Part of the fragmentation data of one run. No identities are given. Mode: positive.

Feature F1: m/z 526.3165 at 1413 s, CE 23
peak_list <- data.frame(Mz = c(58.061, 88.978, 119.026, 189.841, 219.819, 231.253, 251.000, 283.897),
  ab = c(65, 100, 65, 68, 70, 71, 68, 64))

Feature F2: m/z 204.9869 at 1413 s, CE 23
peak_list <- data.frame(Mz = c(148.885, 204.987),
  ab = c(12, 100))

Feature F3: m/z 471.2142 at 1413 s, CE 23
peak_list <- data.frame(Mz = c(116.938, 178.077, 202.078, 265.052, 280.937, 471.215),
  ab = c(14, 16, 79, 14, 15, 100))

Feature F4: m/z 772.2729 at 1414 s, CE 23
peak_list <- data.frame(Mz = c(98.903, 106.927, 182.181, 197.100, 199.895, 202.078, 203.083, 343.968),
  ab = c(14, 14, 15, 13, 14, 100, 19, 14))

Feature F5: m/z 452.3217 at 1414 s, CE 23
peak_list <- data.frame(Mz = c(52.042, 58.934, 88.978, 202.078, 228.971, 300.149, 389.652),
  ab = c(14, 15, 18, 100, 16, 17, 14))

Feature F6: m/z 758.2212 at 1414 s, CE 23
peak_list <- data.frame(Mz = c(149.045, 167.056, 202.078, 221.085, 225.044, 239.095, 281.050, 295.103, 299.062, 341.019, 355.071, 359.028, 415.036, 429.088, 503.107, 524.520, 559.024, 690.353),
  ab = c(14, 11, 33, 17, 13, 19, 29, 11, 100, 8, 44, 27, 45, 69, 51, 6, 6, 6))

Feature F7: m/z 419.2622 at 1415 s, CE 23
peak_list <- data.frame(Mz = c(83.897, 122.151, 136.931, 183.064, 202.078, 231.864, 279.781, 334.707),
  ab = c(21, 19, 23, 20, 100, 18, 23, 20))

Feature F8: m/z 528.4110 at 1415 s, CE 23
peak_list <- data.frame(Mz = c(107.001, 121.092, 189.173, 202.078, 287.141, 298.229, 345.860, 355.673, 417.810),
  ab = c(18, 15, 17, 100, 15, 18, 21, 16, 16))

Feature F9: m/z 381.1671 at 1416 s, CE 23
peak_list <- data.frame(Mz = c(53.179, 54.318, 72.667, 85.452, 101.830, 106.985, 173.409, 195.259, 381.167),
  ab = c(5, 5, 5, 5, 5, 5, 5, 5, 100))

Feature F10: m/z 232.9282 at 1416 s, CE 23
peak_list <- data.frame(Mz = c(77.050, 85.891, 135.087),
  ab = c(93, 100, 93))

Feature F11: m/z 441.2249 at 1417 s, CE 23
peak_list <- data.frame(Mz = c(61.963, 139.165, 156.046, 190.069, 218.813, 227.050, 228.969, 271.102, 301.840, 428.916, 441.224),
  ab = c(3, 3, 5, 4, 3, 3, 4, 3, 3, 3, 100))

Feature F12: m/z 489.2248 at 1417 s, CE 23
peak_list <- data.frame(Mz = c(61.018, 104.915, 143.901, 228.956, 228.972, 425.498, 489.225),
  ab = c(5, 6, 5, 9, 16, 5, 100))

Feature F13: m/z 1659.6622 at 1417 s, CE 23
peak_list <- data.frame(Mz = c(226.273, 228.970, 340.167, 450.307, 457.156, 516.600, 1618.277),
  ab = c(22, 100, 20, 20, 21, 27, 27))

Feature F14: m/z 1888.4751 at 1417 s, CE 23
peak_list <- data.frame(Mz = c(151.146, 193.048, 346.977),
  ab = c(100, 81, 92))

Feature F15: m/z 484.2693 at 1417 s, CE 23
peak_list <- data.frame(Mz = c(62.907, 94.076, 418.503, 452.957, 474.947, 484.275),
  ab = c(44, 50, 39, 39, 46, 100))

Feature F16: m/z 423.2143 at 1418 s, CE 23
peak_list <- data.frame(Mz = c(62.000, 228.962, 275.975, 283.070, 354.938, 423.214),
  ab = c(7, 7, 7, 6, 7, 100))

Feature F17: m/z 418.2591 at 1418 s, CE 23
peak_list <- data.frame(Mz = c(121.895, 137.841, 228.964, 307.332, 317.260, 343.258),
  ab = c(68, 79, 100, 82, 72, 82))

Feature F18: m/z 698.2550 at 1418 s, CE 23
peak_list <- data.frame(Mz = c(151.182, 151.889, 167.157, 179.785, 181.210, 218.115, 239.095, 367.158, 467.980, 478.810, 550.594),
  ab = c(76, 70, 72, 94, 70, 73, 100, 76, 80, 99, 86))

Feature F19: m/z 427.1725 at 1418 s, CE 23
peak_list <- data.frame(Mz = c(116.950, 122.995, 129.989, 228.965, 336.725, 372.677, 391.473, 427.174),
  ab = c(27, 19, 21, 27, 18, 25, 22, 100))

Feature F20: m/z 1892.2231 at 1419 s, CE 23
peak_list <- data.frame(Mz = c(154.379, 170.969, 187.419, 202.089, 269.586, 407.539, 972.469, 1498.897, 1722.964, 1734.617, 1774.155, 1816.418),
  ab = c(51, 62, 57, 100, 50, 52, 57, 61, 67, 70, 59, 69))

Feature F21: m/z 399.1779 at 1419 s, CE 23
peak_list <- data.frame(Mz = c(88.979, 91.021, 96.305, 105.488, 131.264, 179.357, 399.178),
  ab = c(2, 2, 2, 2, 2, 2, 100))

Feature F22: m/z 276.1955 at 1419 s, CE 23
peak_list <- data.frame(Mz = c(57.260, 57.731, 60.419, 82.309, 95.335, 141.556, 158.444, 166.825, 201.400, 228.967, 276.194),
  ab = c(64, 100, 65, 77, 82, 87, 73, 70, 71, 79, 100))

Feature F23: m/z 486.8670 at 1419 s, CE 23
peak_list <- data.frame(Mz = c(57.423, 67.683, 79.168, 81.467, 83.249, 90.593, 94.069, 209.670, 307.553),
  ab = c(91, 100, 85, 90, 90, 85, 99, 97, 96))

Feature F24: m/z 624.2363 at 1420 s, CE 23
peak_list <- data.frame(Mz = c(78.152, 167.514, 178.575, 185.408, 209.982, 228.966, 295.104),
  ab = c(51, 48, 49, 42, 43, 100, 67))

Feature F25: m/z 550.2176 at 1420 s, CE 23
peak_list <- data.frame(Mz = c(61.997, 64.906, 144.879, 277.275, 445.211, 472.955, 516.435),
  ab = c(100, 97, 96, 89, 83, 85, 84))

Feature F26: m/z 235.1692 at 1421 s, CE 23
peak_list <- data.frame(Mz = c(177.920, 235.169),
  ab = c(1, 100))

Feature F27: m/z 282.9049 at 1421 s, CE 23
peak_list <- data.frame(Mz = c(56.992, 59.021, 62.032, 102.058, 152.932, 164.965, 176.093, 212.176),
  ab = c(82, 82, 93, 91, 89, 89, 79, 100))

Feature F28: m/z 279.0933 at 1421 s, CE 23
peak_list <- data.frame(Mz = c(62.226, 67.821, 74.415, 77.386, 117.736, 173.636, 225.225, 228.963, 279.093),
  ab = c(5, 5, 6, 6, 7, 8, 5, 6, 100))

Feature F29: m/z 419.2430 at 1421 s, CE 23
peak_list <- data.frame(Mz = c(79.050, 199.231, 202.882, 203.085, 282.904, 296.752, 396.065),
  ab = c(23, 19, 22, 100, 25, 21, 23))

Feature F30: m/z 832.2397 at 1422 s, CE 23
peak_list <- data.frame(Mz = c(92.972, 228.964, 239.096, 281.051, 299.062, 355.070, 395.078),
  ab = c(7, 11, 27, 15, 24, 100, 8))

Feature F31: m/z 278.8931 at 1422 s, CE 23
peak_list <- data.frame(Mz = c(222.865, 228.969, 230.058),
  ab = c(25, 100, 26))

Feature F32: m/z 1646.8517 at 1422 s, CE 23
peak_list <- data.frame(Mz = c(165.530, 286.755, 377.447, 1108.187),
  ab = c(93, 91, 89, 100))

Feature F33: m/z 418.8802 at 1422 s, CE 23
peak_list <- data.frame(Mz = c(62.385, 66.529, 73.594, 87.780, 104.661, 217.316, 329.055, 369.654, 405.713),
  ab = c(83, 83, 92, 88, 92, 100, 94, 96, 86))

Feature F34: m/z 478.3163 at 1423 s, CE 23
peak_list <- data.frame(Mz = c(104.113, 107.133, 179.946, 201.140),
  ab = c(86, 88, 88, 100))

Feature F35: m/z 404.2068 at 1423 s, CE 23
peak_list <- data.frame(Mz = c(61.019, 82.057, 202.089, 270.144, 318.194, 397.061),
  ab = c(49, 42, 100, 40, 50, 45))

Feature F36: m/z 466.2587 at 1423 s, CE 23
peak_list <- data.frame(Mz = c(173.950, 267.787, 321.260, 414.125, 452.993),
  ab = c(86, 96, 90, 100, 81))

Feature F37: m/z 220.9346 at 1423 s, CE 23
peak_list <- data.frame(Mz = c(90.977, 105.005, 202.090, 219.036),
  ab = c(100, 17, 29, 16))

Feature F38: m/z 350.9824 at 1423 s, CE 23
peak_list <- data.frame(Mz = c(77.995, 90.977, 220.935, 282.905),
  ab = c(42, 100, 46, 95))

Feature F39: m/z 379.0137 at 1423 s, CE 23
peak_list <- data.frame(Mz = c(60.073, 68.035, 102.911, 133.970, 188.165, 228.968),
  ab = c(68, 68, 69, 69, 69, 100))

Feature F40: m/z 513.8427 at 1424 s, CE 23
peak_list <- data.frame(Mz = c(66.897, 76.019, 181.980, 344.380, 489.560),
  ab = c(88, 92, 89, 100, 95))

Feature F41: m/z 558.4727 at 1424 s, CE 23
peak_list <- data.frame(Mz = c(71.950, 82.936, 163.814, 201.985, 204.217, 224.995, 365.131),
  ab = c(74, 78, 70, 100, 72, 85, 68))

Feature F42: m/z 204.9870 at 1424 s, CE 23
peak_list <- data.frame(Mz = c(67.003, 71.089, 88.978, 103.098, 176.895, 204.987),
  ab = c(10, 11, 24, 10, 13, 100))

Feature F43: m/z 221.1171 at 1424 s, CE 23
peak_list <- data.frame(Mz = c(74.051, 90.977, 202.089, 206.238, 221.117),
  ab = c(4, 31, 10, 6, 100))

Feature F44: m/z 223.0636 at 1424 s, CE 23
peak_list <- data.frame(Mz = c(118.119, 119.021, 163.147, 223.063),
  ab = c(20, 19, 19, 100))

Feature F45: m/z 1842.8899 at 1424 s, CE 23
peak_list <- data.frame(Mz = c(156.865, 158.680, 190.938, 198.259, 202.089, 227.655, 309.644, 381.449, 558.360, 581.326, 670.827, 681.241, 834.995, 865.600, 881.280, 930.838, 1220.076, 1657.470),
  ab = c(65, 68, 72, 61, 100, 65, 76, 71, 64, 76, 92, 69, 68, 78, 69, 77, 84, 91))

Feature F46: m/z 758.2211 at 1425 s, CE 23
peak_list <- data.frame(Mz = c(107.967, 149.045, 167.056, 221.085, 225.043, 239.095, 281.051, 295.103, 299.061, 341.019, 355.070, 359.028, 415.036, 429.088, 503.107, 577.114, 613.128, 717.448),
  ab = c(9, 16, 15, 27, 10, 16, 36, 14, 100, 11, 42, 45, 32, 66, 55, 7, 6, 7))

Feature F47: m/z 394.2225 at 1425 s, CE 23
peak_list <- data.frame(Mz = c(54.062, 56.973, 79.049, 112.928, 151.108, 221.999, 320.839, 327.120, 369.655),
  ab = c(100, 87, 82, 97, 94, 91, 79, 91, 93))

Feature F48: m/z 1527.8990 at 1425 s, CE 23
peak_list <- data.frame(Mz = c(202.089, 227.795, 352.308, 491.190, 501.181, 590.799, 604.023, 731.026, 861.349, 1168.932),
  ab = c(100, 57, 64, 55, 50, 53, 52, 56, 56, 55))

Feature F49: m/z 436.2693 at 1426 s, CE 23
peak_list <- data.frame(Mz = c(88.978, 145.165, 272.837, 313.786, 424.089),
  ab = c(85, 86, 100, 95, 87))

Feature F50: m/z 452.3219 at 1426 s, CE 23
peak_list <- data.frame(Mz = c(51.166, 56.487, 96.942, 162.219, 317.967),
  ab = c(89, 91, 100, 86, 79))

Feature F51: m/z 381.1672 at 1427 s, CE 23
peak_list <- data.frame(Mz = c(78.079, 88.978, 137.978, 341.731, 381.167),
  ab = c(6, 6, 7, 6, 100))

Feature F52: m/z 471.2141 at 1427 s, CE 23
peak_list <- data.frame(Mz = c(51.030, 63.065, 109.922, 202.090, 471.214),
  ab = c(18, 21, 18, 37, 100))

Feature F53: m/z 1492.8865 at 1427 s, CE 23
peak_list <- data.frame(Mz = c(194.200, 227.765, 236.276, 350.901, 383.844, 416.747, 439.449, 455.836, 838.673, 998.695),
  ab = c(78, 84, 100, 81, 99, 81, 76, 94, 96, 94))

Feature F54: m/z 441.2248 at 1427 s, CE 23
peak_list <- data.frame(Mz = c(72.894, 139.829, 164.026, 228.970, 441.224),
  ab = c(4, 4, 3, 6, 100))

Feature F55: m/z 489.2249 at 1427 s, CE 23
peak_list <- data.frame(Mz = c(83.120, 228.970, 237.860, 246.809, 276.866, 374.293, 460.100, 475.309, 489.225),
  ab = c(5, 7, 5, 4, 5, 5, 6, 5, 100))

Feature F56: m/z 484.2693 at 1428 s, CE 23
peak_list <- data.frame(Mz = c(103.994, 181.055, 188.040, 324.942, 344.219, 470.040, 484.275),
  ab = c(28, 32, 33, 36, 38, 40, 100))

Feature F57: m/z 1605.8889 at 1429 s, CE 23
peak_list <- data.frame(Mz = c(162.959, 193.859, 202.078, 386.825, 396.031, 467.684, 864.055, 1023.375),
  ab = c(16, 16, 100, 18, 21, 17, 16, 20))

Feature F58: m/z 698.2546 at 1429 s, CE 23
peak_list <- data.frame(Mz = c(80.999, 107.109, 191.029, 202.078, 212.033, 295.104, 544.651),
  ab = c(16, 20, 16, 100, 18, 20, 19))

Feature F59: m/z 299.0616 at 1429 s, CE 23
peak_list <- data.frame(Mz = c(66.031, 81.052, 202.078, 225.128, 277.900, 299.061),
  ab = c(17, 18, 100, 22, 20, 18))

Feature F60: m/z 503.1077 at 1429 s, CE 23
peak_list <- data.frame(Mz = c(129.871, 134.015, 149.045, 202.077, 240.188, 277.916, 281.051, 299.063, 307.022, 329.197, 359.031, 415.035, 453.915),
  ab = c(14, 13, 23, 100, 16, 14, 19, 31, 13, 13, 19, 26, 15))

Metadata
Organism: Homo sapiens
Acquired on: Thermo Orbitrap Exploris 240
Preparation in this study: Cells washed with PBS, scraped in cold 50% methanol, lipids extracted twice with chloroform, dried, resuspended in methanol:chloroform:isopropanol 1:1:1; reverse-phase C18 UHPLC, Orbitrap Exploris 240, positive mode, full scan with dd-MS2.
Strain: HFF-hTERT fibroblasts
Treatment: mock infection
Time: 48 hours post infection
Material: cultured fibroblast cells
Run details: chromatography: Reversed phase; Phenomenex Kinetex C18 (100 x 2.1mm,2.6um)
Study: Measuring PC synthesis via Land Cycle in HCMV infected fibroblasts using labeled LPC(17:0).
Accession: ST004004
